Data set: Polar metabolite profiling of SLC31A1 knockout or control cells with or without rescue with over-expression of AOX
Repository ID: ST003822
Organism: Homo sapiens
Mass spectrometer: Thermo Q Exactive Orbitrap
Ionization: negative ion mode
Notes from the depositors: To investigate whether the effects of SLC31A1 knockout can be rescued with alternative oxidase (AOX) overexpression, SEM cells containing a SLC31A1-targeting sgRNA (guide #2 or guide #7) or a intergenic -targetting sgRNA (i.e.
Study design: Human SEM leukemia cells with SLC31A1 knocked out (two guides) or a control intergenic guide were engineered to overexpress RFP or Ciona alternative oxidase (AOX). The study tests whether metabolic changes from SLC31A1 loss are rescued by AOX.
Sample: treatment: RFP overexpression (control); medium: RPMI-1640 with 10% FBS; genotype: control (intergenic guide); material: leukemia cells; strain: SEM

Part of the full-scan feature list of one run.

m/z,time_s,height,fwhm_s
750.715,1137,1.3e5,36
978.619,1137,7.4e4,28
408.856,1138,2.2e5,28
664.744,1138,7.2e4,26
375.869,1140,1.4e5,30
856.681,1140,1.3e5,25
734.739,1140,1.1e5,25
840.708,1140,9.3e4,27
347.887,1141,1.1e5,20
400.869,1142,5.1e5,32
367.883,1142,1.1e5,23
709.740,1142,6.6e4,27
355.874,1143,1.6e5,29
612.801,1143,9.2e4,22
689.745,1143,7.8e4,20
440.861,1144,2.2e5,31
506.833,1144,1.2e5,31
628.774,1145,1.8e5,28
562.801,1145,1.3e5,37
656.757,1145,8.1e4,23
546.825,1146,7.1e4,27
116.960,1165,5.0e5,25
94.993,1167,4.8e5,63
342.826,1173,7.9e4,29
100.986,1178,5.0e5,11
94.993,1179,5.1e5,8
